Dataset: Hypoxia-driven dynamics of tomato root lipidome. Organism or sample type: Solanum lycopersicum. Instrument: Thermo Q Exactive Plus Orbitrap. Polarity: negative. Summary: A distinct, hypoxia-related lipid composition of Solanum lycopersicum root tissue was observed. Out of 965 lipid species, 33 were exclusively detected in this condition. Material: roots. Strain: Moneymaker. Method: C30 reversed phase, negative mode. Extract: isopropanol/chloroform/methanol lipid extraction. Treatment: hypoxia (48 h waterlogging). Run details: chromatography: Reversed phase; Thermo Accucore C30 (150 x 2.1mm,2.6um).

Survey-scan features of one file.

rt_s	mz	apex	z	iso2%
1160	160.917	2.3e5	-	-
1160	101.923	6.7e4	-	-
1160	113.925	4.1e5	-	-
1160	101.932	2.5e5	-	-
1160	117.918	2.5e5	-	-
1160	112.980	1.7e5	-	-
1160	130.928	1.6e5	-	-
1161	115.960	6.1e4	-	-
1162	114.933	2.6e5	-	-
1162	117.918	2.3e5	-	-
1162	118.925	1.5e5	-	-
1162	956.665	1.5e5	-	-
1162	158.968	7.8e4	-	-
1163	112.946	1.9e5	-	-
1163	869.610	1.3e5	-	-
1163	158.989	1.0e5	-	-
1164	159.978	3.3e5	-	-
1164	814.587	1.0e5	1	27
1164	700.611	7.5e4	1	-
1165	113.023	2.4e5	-	-
1165	868.607	2.4e5	-	-
1165	957.668	7.9e4	1	-
1165	768.597	1.7e5	1	-
1165	236.930	6.1e4	-	-
1166	879.635	1.3e5	-	-
1166	112.980	1.9e5	-	-
1166	112.946	1.6e5	-	-
1166	158.968	7.0e4	-	-
1167	100.924	1.8e5	-	-
1167	880.639	9.3e4	-	-
1168	113.023	2.1e5	-	-
1168	114.988	1.5e5	-	-
1170	100.924	1.8e5	-	-
1170	898.654	1.1e5	1	24
1170	113.023	2.1e5	-	-
1170	156.894	8.2e4	-	-
1172	112.945	1.8e5	-	-
1172	870.622	1.4e5	1	-
1172	826.587	1.4e5	1	22
1172	853.620	7.0e4	-	-
1172	112.980	1.9e5	-	-
1173	780.597	2.1e5	1	-
1173	112.980	1.9e5	-	-
1173	712.610	1.6e5	1	16
1173	158.990	1.0e5	-	-
1175	112.946	1.9e5	-	-
1178	113.023	2.3e5	-	-
1179	299.919	6.1e4	-	-
1179	112.945	2.0e5	-	-
1179	772.586	1.4e5	1	20
1179	810.602	9.2e4	1	20
1181	231.931	2.5e5	-	-
1181	685.614	8.0e4	-	-
1182	112.980	1.9e5	-	-
1183	112.981	1.8e5	-	-
1183	146.922	1.1e5	1	-
1183	117.935	2.7e5	-	-
1183	112.946	1.4e5	-	-
1184	113.023	2.2e5	-	-
1185	248.960	2.7e5	-	-
1185	257.908	6.8e4	-	-
1186	116.919	5.1e5	-	-
1186	117.935	3.5e5	-	-
1187	527.447	1.7e5	1	9
1188	197.962	7.7e4	-	-
1189	113.024	1.6e5	-	-
1190	117.935	4.5e5	-	-
1190	113.023	2.1e5	-	-
1190	103.039	1.3e5	-	-
1191	872.683	2.2e5	-	-
1191	112.946	1.7e5	-	-
1191	940.670	6.0e4	1	-
1192	117.935	5.2e5	-	-
1193	867.635	9.9e4	1	-
1193	134.893	2.2e5	-	-
1193	145.049	2.0e5	-	-
1193	873.687	1.2e5	1	-
1193	134.921	9.6e4	-	-
1194	101.940	6.2e4	-	-
1195	113.925	3.9e5	-	-
1196	112.980	2.0e5	-	-
1196	798.602	8.0e4	1	15
1196	188.887	7.2e4	-	-
1196	115.915	6.1e4	-	-
1197	258.901	2.8e5	-	-
1198	113.987	5.2e5	-	-
1198	101.923	6.6e4	-	-
1199	902.694	3.5e5	1	19
1200	764.602	3.3e5	1	11
1200	696.615	2.2e5	1	15
1200	336.856	6.9e4	-	-
1200	102.930	6.2e4	-	-
1203	112.981	1.7e5	-	-
1205	113.023	2.3e5	-	-
1205	134.893	3.3e5	-	-
1206	160.917	1.8e5	-	-
1206	200.858	1.1e5	-	-
1206	259.901	6.6e4	-	-
1207	146.921	1.5e5	-	-
1207	130.928	1.5e5	-	-
1207	136.890	1.0e5	-	-
1207	114.933	2.4e5	-	-
1207	131.914	1.7e5	-	-
1207	782.613	7.1e4	1	-
1208	117.935	5.8e5	-	-
1208	134.894	2.4e5	-	-
1208	160.978	1.1e5	-	-
1208	974.722	8.1e4	-	-
1210	112.946	1.9e5	-	-
1210	112.980	1.7e5	-	-
1210	112.980	1.6e5	-	-
1210	671.488	7.3e4	1	-
1210	975.725	6.4e4	1	-
1211	938.655	1.4e5	1	21
1211	984.644	7.7e4	1	-
1212	113.023	2.1e5	-	-
1214	113.023	1.9e5	-	-
1214	752.602	1.7e5	1	-
1216	146.922	1.1e5	-	-
1217	684.615	3.2e5	1	16
1217	879.635	6.2e4	1	-
1218	113.023	1.8e5	-	-
1219	113.023	2.0e5	-	-
1221	112.980	1.5e5	-	-
1222	112.945	1.8e5	-	-
1226	117.935	5.1e5	-	-
1226	112.980	1.8e5	-	-
1226	145.926	8.0e4	-	-
1227	810.592	2.9e5	1	-
1227	146.921	1.3e5	-	-
1227	271.016	1.3e5	-	-
1227	118.935	8.6e4	-	-
1228	113.024	1.7e5	-	-
1228	900.670	8.7e4	-	-
1228	303.898	6.6e4	-	-
1228	112.946	1.8e5	-	-
1228	224.880	1.4e5	-	-
1229	142.928	3.6e5	-	-
1229	113.925	3.5e5	-	-
1229	258.901	3.3e5	-	-
1229	134.893	3.2e5	-	-
1229	200.858	1.2e5	-	-
1229	136.890	9.9e4	-	-
1229	187.888	8.6e4	-	-
1229	197.962	8.5e4	-	-
1229	336.856	7.0e4	-	-
1229	149.936	3.6e5	-	-
1229	118.923	3.4e5	-	-
1229	216.879	2.3e5	-	-
1229	219.878	2.2e5	-	-
1229	248.960	2.0e5	-	-
1229	902.695	1.1e5	1	-
1229	184.889	6.7e4	-	-
1229	341.857	6.6e4	-	-
1230	222.878	3.6e5	-	-
1230	220.877	2.3e5	-	-
1230	160.917	1.8e5	-	-
1230	210.916	1.2e5	-	-
1230	259.901	7.4e4	-	-
1231	190.887	1.1e5	-	-
1231	188.887	6.5e4	-	-
1231	112.945	1.5e5	-	-
1232	221.878	1.4e5	-	-
1233	112.946	1.7e5	-	-
1233	112.980	1.8e5	-	-
1233	213.910	1.7e5	-	-
1233	112.981	1.6e5	-	-
1234	218.877	1.3e5	-	-
1235	912.670	2.1e5	1	21
1235	112.945	1.9e5	-	-
1235	113.022	1.7e5	-	-
1235	160.892	8.3e4	-	-
1235	294.950	7.5e4	-	-
1236	158.990	1.1e5	-	-
1237	884.639	1.1e5	1	21
1238	117.935	5.4e5	-	-
1238	114.988	1.4e5	-	-
1240	113.023	2.2e5	-	-
1241	134.893	2.8e5	-	-
1243	743.616	1.0e5	1	-
1243	716.597	7.4e4	1	43
1244	680.618	1.2e5	1	16
1244	842.607	1.2e5	1	-
1245	112.980	1.8e5	-	-
1246	113.987	5.7e5	-	-
1246	112.945	1.8e5	-	-
1247	117.935	3.6e5	-	-
1247	112.980	1.7e5	-	-
1250	900.670	4.4e5	1	19
1254	881.651	5.4e5	1	18
1254	884.685	1.6e5	1	21
1254	112.946	1.3e5	-	-
1254	113.024	1.2e5	-	-
1254	146.922	1.1e5	-	-
1257	113.023	1.4e5	-	-
1257	116.920	3.2e5	-	-
1257	112.980	1.5e5	-	-
1257	112.981	1.0e5	-	-
1258	843.636	1.1e5	1	16
1258	112.946	1.0e5	-	-
1261	855.635	1.8e5	1	22
1262	812.617	2.9e5	1	-
1262	113.023	1.8e5	-	-
1263	698.631	1.0e5	1	17
1263	766.618	6.2e4	-	-
1264	116.919	5.6e5	-	-
1264	117.935	4.0e5	-	-
1265	113.024	1.6e5	-	-
1265	112.980	1.4e5	-	-
1267	149.936	3.6e5	-	-
1267	112.945	1.9e5	-	-
1267	261.914	7.7e4	-	-
1268	103.039	1.3e5	-	-
1268	197.962	1.1e5	-	-
1268	158.990	1.1e5	-	-
1268	294.950	8.4e4	-	-
1268	160.892	7.6e4	-	-
1269	113.023	2.2e5	-	-
1269	710.631	1.0e5	1	17
1270	112.988	2.1e5	-	-
1270	778.618	1.2e5	1	-
1270	117.935	5.2e5	-	-
1270	224.880	1.3e5	-	-
1270	218.877	1.1e5	-	-
1270	188.887	7.1e4	-	-
1271	220.877	2.2e5	-	-
1271	216.879	2.0e5	-	-
1271	210.916	9.0e4	-	-
1271	156.894	6.5e4	-	-
1272	133.922	2.5e5	1	-
1272	158.990	1.0e5	-	-
1272	180.972	7.6e4	-	-
1272	146.926	6.6e4	-	-
1273	222.878	3.0e5	-	-
1273	134.893	2.4e5	-	-
1273	118.923	2.3e5	-	-
1273	221.878	1.3e5	-	-
1273	200.858	9.5e4	-	-
1273	190.887	8.9e4	-	-
1273	136.890	7.3e4	-	-
1273	159.893	7.0e4	-	-
1273	257.908	6.1e4	-	-
1274	156.980	4.0e5	-	-
1274	142.928	3.1e5	-	-
1274	258.901	2.4e5	-	-
1274	113.023	2.2e5	-	-
1274	219.878	1.7e5	-	-
1274	162.892	9.7e4	-	-
1275	112.980	1.9e5	-	-
1275	336.855	7.3e4	-	-
1275	176.912	6.2e4	-	-
1276	248.960	2.5e5	-	-
1276	117.918	2.0e5	-	-
1276	271.016	1.6e5	-	-
1276	158.990	1.1e5	-	-
1277	888.670	9.7e4	1	18
1278	112.946	1.5e5	-	-
1278	112.980	1.6e5	-	-
1279	159.065	8.7e4	-	-
1280	117.935	3.4e5	-	-
1280	116.920	4.0e5	-	-
1282	843.635	3.3e5	1	15
1282	146.922	1.2e5	-	-
1283	976.737	1.3e5	-	-
1283	815.627	7.2e4	1	-
1285	741.645	1.1e5	1	-
1286	117.935	2.8e5	-	-
1286	977.741	7.8e4	-	-
1287	740.641	2.4e5	-	-
1287	113.023	2.3e5	-	-
1287	808.629	1.9e5	1	13
1288	854.618	1.3e5	1	18
1288	698.630	1.0e5	1	-
1290	112.980	1.7e5	-	-
1290	112.946	1.7e5	-	-
1290	158.990	9.8e4	-	-
1290	766.618	6.8e4	-	-
1292	147.920	8.5e4	-	-
1293	117.935	5.6e5	-	-
1293	258.901	2.1e5	-	-
1293	160.917	2.0e5	-	-
1293	146.921	1.2e5	-	-
1293	136.890	1.1e5	-	-
1293	200.858	8.2e4	-	-
1294	149.936	3.6e5	-	-
1294	118.923	2.9e5	-	-
1294	527.447	1.1e5	1	-
1294	810.556	9.6e4	1	-
1294	917.713	8.7e4	1	-
1294	700.602	6.5e4	-	-
1294	134.893	3.4e5	-	-
1295	780.624	2.8e5	1	-
1296	727.621	9.9e4	1	19
1297	664.623	9.0e4	-	-
1298	112.980	1.6e5	-	-
1298	113.925	3.3e5	-	-
1298	133.922	2.7e5	-	-
1298	117.918	2.1e5	-	-
1298	113.022	1.9e5	-	-
1299	113.023	2.1e5	-	-
1299	112.980	1.9e5	-	-
1299	145.049	1.9e5	-	-
1299	916.710	1.4e5	-	-
1299	138.018	1.4e5	-	-
1299	112.946	1.1e5	-	-
1299	158.967	6.3e4	-	-
1299	898.654	1.6e5	1	21
1302	869.651	1.0e5	1	23
1302	728.642	9.9e4	1	11
1302	677.552	7.3e4	-	-
1303	138.018	1.5e5	-	-
1303	881.651	4.2e5	1	17
1303	103.039	1.2e5	-	-
1303	261.914	9.9e4	-	-
1304	112.946	1.1e5	-	-
1306	113.024	1.2e5	-	-
1306	843.636	6.8e4	1	-
1306	112.980	1.8e5	-	-
1307	113.023	1.9e5	-	-
1307	116.920	5.4e5	-	-
1307	294.950	6.9e4	-	-
1308	117.935	4.4e5	-	-
1309	884.638	7.1e4	-	-
1310	854.618	7.7e4	1	-
1311	112.980	1.7e5	-	-
1311	800.618	2.0e5	1	15
1311	808.629	1.8e5	1	14
1311	740.641	1.4e5	1	17
1312	146.922	1.3e5	1	-
1313	112.980	1.5e5	-	-
1314	113.023	2.1e5	-	-
1314	112.987	1.6e5	-	-
1315	158.990	1.0e5	-	-
1316	149.936	3.8e5	-	-
1316	116.920	3.8e5	-	-
1316	248.960	3.4e5	-	-
1316	112.945	1.9e5	-	-
1317	113.023	2.3e5	-	-
1317	112.980	2.0e5	-	-
1317	158.990	1.1e5	-	-
1318	112.989	8.6e4	-	-
1318	180.972	8.8e4	-	-
1319	116.920	4.3e5	-	-
1321	117.935	3.3e5	-	-
1321	112.946	1.9e5	-	-
1321	158.990	1.1e5	-	-
1322	112.981	1.8e5	-	-
1322	112.980	2.2e5	-	-
1322	103.039	1.3e5	-	-
1322	131.034	1.1e5	-	-
1322	129.018	9.1e4	-	-
1322	159.893	7.5e4	-	-
1325	826.633	7.9e4	-	-
1325	113.925	2.6e5	-	-
1325	895.667	6.9e4	-	-
1327	113.023	2.0e5	-	-
1328	843.636	6.1e4	-	-
1328	113.987	5.5e5	-	-
1329	585.525	1.8e5	1	-
1329	112.945	1.7e5	-	-
1329	694.636	1.5e5	1	14
1330	162.892	9.7e4	-	-
1330	130.928	1.3e5	-	-
1331	146.921	1.2e5	-	-
1331	210.916	1.1e5	-	-
1331	118.935	7.9e4	1	-
1331	930.725	6.7e4	-	-
1332	113.925	3.9e5	-	-
1332	149.936	3.7e5	1	-
1332	668.620	1.3e5	1	13
1332	221.878	1.2e5	-	-
1332	136.890	1.0e5	-	-
1333	156.980	4.2e5	1	13
1333	114.933	2.5e5	-	-
1333	220.877	2.2e5	-	-
1333	101.932	1.9e5	1	-
1333	213.910	1.8e5	1	-
1333	112.945	1.8e5	-	-
1333	224.880	1.2e5	-	-
1333	218.877	1.2e5	-	-
1333	200.858	1.2e5	-	-
1333	197.962	1.1e5	-	-
1333	134.921	8.5e4	-	-
1334	117.927	5.8e5	1	6
1334	142.928	3.3e5	-	-
1334	222.878	3.2e5	-	-
1334	133.922	3.1e5	-	-
1334	258.901	3.0e5	-	-
1334	134.893	3.0e5	-	-
1334	838.630	2.9e5	1	-
1334	117.918	2.3e5	-	-
1334	160.917	2.0e5	-	-
1334	219.878	2.0e5	-	-
1334	216.879	1.9e5	-	-
1334	131.914	1.5e5	1	-
1334	294.950	8.8e4	-	-
1334	190.888	8.4e4	-	-
1334	259.901	6.9e4	-	-
1334	336.856	6.7e4	-	-
1334	158.967	6.1e4	-	-
